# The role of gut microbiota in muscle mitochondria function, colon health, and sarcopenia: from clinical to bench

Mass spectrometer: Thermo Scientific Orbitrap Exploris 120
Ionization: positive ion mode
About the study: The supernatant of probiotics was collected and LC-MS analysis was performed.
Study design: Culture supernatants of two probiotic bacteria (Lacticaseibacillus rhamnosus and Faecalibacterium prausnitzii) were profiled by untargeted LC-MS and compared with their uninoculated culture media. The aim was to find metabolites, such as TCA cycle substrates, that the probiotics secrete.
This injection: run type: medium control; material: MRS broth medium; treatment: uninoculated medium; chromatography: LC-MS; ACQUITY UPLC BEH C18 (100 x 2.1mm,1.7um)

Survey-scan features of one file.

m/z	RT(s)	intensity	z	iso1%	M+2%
269.1	128	6.3e6	1	11	-
537.2	128	5.6e6	-	-	-
295.2	128	5.2e6	1	18	-
245.1	128	5.2e6	1	12	-
783.2	128	3.3e6	1	46	-
783.8	128	2.2e6	-	-	-
788.2	128	7.4e5	-	-	-
591.4	128	7.0e5	-	-	-
747.8	128	6.7e5	-	-	-
308.2	129	4.8e6	-	-	-
748.2	129	1.2e6	-	-	-
249.1	129	1.1e6	-	-	-
587.3	129	1.0e6	-	-	-
863.5	129	9.2e5	-	-	-
564.3	129	8.8e5	-	-	-
748.5	129	7.0e5	-	-	-
1166.7	129	6.9e5	-	-	-
1111.6	129	5.9e5	-	-	-
798.2	129	5.2e6	1	14	-
797.8	129	3.8e6	1	55	-
798.5	129	3.4e6	-	-	-
797.2	129	1.8e6	-	-	-
594.8	129	1.3e6	1	29	-
812.2	129	1.3e6	-	-	-
762.8	129	1.1e6	-	-	-
762.5	129	1.1e6	-	-	-
636.4	129	1.0e6	-	-	-
366.2	129	8.8e5	-	-	-
505.3	129	8.7e5	-	-	-
758.8	129	7.6e5	1	71	-
702.0	129	7.5e5	-	-	-
337.2	129	6.6e5	-	-	-
801.8	129	6.0e5	-	-	-
812.9	130	5.9e6	1	17	-
812.5	130	5.7e6	1	38	-
173.1	130	5.6e6	-	-	-
813.2	130	4.5e6	-	-	-
485.2	130	3.1e6	1	19	-
377.1	130	2.8e6	1	17	-
597.9	130	2.6e6	1	22	-
267.1	130	2.3e6	-	-	-
885.2	130	1.5e6	-	-	-
738.4	130	1.1e6	-	-	-
874.5	130	1.1e6	-	-	-
863.7	130	1.1e6	-	-	-
852.3	130	9.1e5	-	-	-
776.4	130	7.4e5	-	-	-
808.5	130	7.0e5	-	-	-
72.1	130	6.7e5	-	-	-
787.2	130	6.5e5	-	-	-
830.9	130	6.3e5	-	-	-
229.1	130	6.0e5	-	-	-
1106.6	131	1.9e6	1	65	-
1150.7	131	1.8e6	1	64	-
277.1	131	1.2e6	-	-	-
804.2	131	8.9e5	-	-	-
831.2	131	8.4e5	-	-	-
636.9	131	7.8e5	-	-	-
773.8	131	7.5e5	-	-	-
657.4	131	6.5e5	-	-	-
338.2	131	5.6e5	-	-	-
826.9	131	3.0e6	-	-	-
826.5	131	2.7e6	-	-	-
825.9	131	2.2e6	-	-	-
586.8	131	1.4e6	-	-	-
237.2	131	1.0e6	-	-	-
788.5	131	1.0e6	-	-	-
506.3	131	9.5e5	-	-	-
1194.7	131	9.4e5	1	58	-
572.3	131	7.7e5	-	-	-
803.8	131	7.6e5	-	-	-
874.8	131	6.1e5	-	-	-
919.1	131	5.3e5	-	-	-
827.2	132	8.5e6	1	48	-
827.9	132	7.3e6	-	-	-
124.0	132	4.6e6	-	-	-
855.9	132	4.4e6	-	-	-
855.5	132	3.9e6	-	-	-
870.5	132	3.7e6	-	-	-
855.2	132	3.7e6	1	79	-
826.2	132	3.6e6	-	-	-
840.9	132	3.3e6	-	-	-
840.5	132	3.2e6	1	73	-
575.8	132	3.0e6	-	-	-
841.2	132	2.9e6	-	-	-
342.2	132	2.8e6	-	-	-
619.9	132	2.7e6	-	-	-
616.8	132	2.7e6	1	31	-
701.4	132	2.1e6	-	-	-
818.9	132	2.1e6	-	-	-
598.4	132	1.8e6	-	-	-
620.4	132	1.6e6	-	-	-
639.3	132	1.6e6	-	-	-
803.5	132	1.5e6	-	-	-
679.4	132	1.2e6	-	-	-
617.3	132	1.2e6	-	-	-
846.2	132	1.1e6	-	-	-
658.4	132	1.1e6	-	-	-
832.2	132	9.9e5	-	-	-
817.2	132	9.8e5	-	-	-
802.5	132	9.7e5	-	-	-
679.9	132	9.0e5	-	-	-
595.3	132	8.6e5	-	-	-
803.2	132	8.6e5	-	-	-
774.2	132	8.2e5	-	-	-
657.9	132	8.1e5	-	-	-
817.5	132	7.9e5	-	-	-
845.9	132	7.6e5	-	-	-
874.3	132	7.5e5	-	-	-
794.5	132	7.2e5	-	-	-
807.8	132	7.1e5	-	-	-
816.5	132	6.8e5	-	-	-
807.2	132	6.7e5	-	-	-
793.5	132	6.7e5	-	-	-
792.2	132	6.6e5	-	-	-
907.8	132	6.5e5	-	-	-
789.2	132	5.9e5	-	-	-
658.9	132	5.7e5	-	-	-
869.9	133	4.1e6	1	54	-
638.8	133	2.8e6	1	35	-
290.1	133	1.4e6	-	-	-
818.5	133	1.3e6	1	45	-
817.9	133	1.3e6	-	-	-
312.1	133	1.1e6	-	-	-
831.5	133	1.0e6	-	-	-
230.1	133	9.7e5	-	-	-
837.5	133	7.3e5	-	-	-
816.8	133	5.9e5	-	-	-
833.5	133	2.1e6	-	-	-
723.4	133	1.9e6	-	-	-
833.2	133	1.8e6	-	-	-
121.1	133	1.3e6	-	-	-
701.9	133	1.1e6	-	-	-
818.2	133	1.1e6	-	-	-
832.9	133	1.0e6	-	-	-
846.9	133	9.7e5	-	-	-
336.2	133	7.8e5	-	-	-
95.2	133	5.4e5	-	-	-
239.1	134	7.2e6	-	-	-
870.2	134	4.3e6	-	-	-
608.8	134	1.3e6	-	-	-
832.5	134	1.2e6	-	-	-
211.1	134	1.1e6	-	-	-
643.4	134	9.4e5	-	-	-
821.5	134	5.9e5	-	-	-
947.6	134	5.7e5	-	-	-
884.9	135	4.0e6	-	-	-
899.6	135	3.7e6	-	-	-
885.2	135	3.3e6	-	-	-
630.9	135	3.2e6	-	-	-
885.6	135	3.1e6	-	-	-
884.6	135	2.5e6	-	-	-
862.6	135	2.3e6	-	-	-
663.9	135	1.9e6	-	-	-
847.2	135	1.8e6	1	75	-
846.5	135	1.1e6	-	-	-
861.5	135	9.3e5	-	-	-
876.2	135	8.7e5	-	-	-
875.2	135	8.3e5	-	-	-
890.1	135	8.2e5	-	-	-
941.0	135	5.5e5	-	-	-
491.3	135	6.5e6	1	31	-
899.9	135	3.5e6	-	-	-
641.9	135	3.4e6	1	25	-
899.2	135	3.3e6	1	79	-
660.9	135	3.1e6	1	54	-
914.2	135	2.8e6	-	-	-
72.4	135	2.6e6	-	-	-
661.4	135	2.3e6	-	-	-
862.9	135	2.0e6	-	-	-
861.9	135	1.9e6	-	-	-
877.9	135	1.9e6	-	-	-
863.2	135	1.8e6	-	-	-
847.5	135	1.7e6	1	79	-
876.6	135	1.4e6	-	-	-
831.8	135	1.1e6	-	-	-
705.4	135	1.1e6	-	-	-
852.5	135	9.9e5	1	73	-
213.1	135	7.5e5	-	-	-
529.2	135	7.3e5	-	-	-
226.1	135	7.3e5	-	-	-
370.2	135	6.9e5	-	-	-
700.9	135	5.9e5	-	-	-
281.1	136	8.6e6	-	-	-
332.2	136	6.8e6	1	16	-
915.2	136	6.8e6	1	66	-
243.1	136	6.5e6	-	-	-
473.3	136	5.1e6	-	-	-
407.2	136	4.3e6	1	21	-
682.9	136	4.0e6	1	29	-
914.6	136	3.7e6	-	-	-
552.4	136	3.0e6	-	-	-
288.2	136	2.7e6	-	-	-
928.6	136	2.4e6	-	-	-
913.9	136	2.1e6	-	-	-
745.4	136	2.0e6	-	-	-
877.6	136	1.9e6	-	-	-
620.4	136	1.8e6	-	-	-
862.2	136	1.8e6	-	-	-
354.2	136	1.6e6	-	-	-
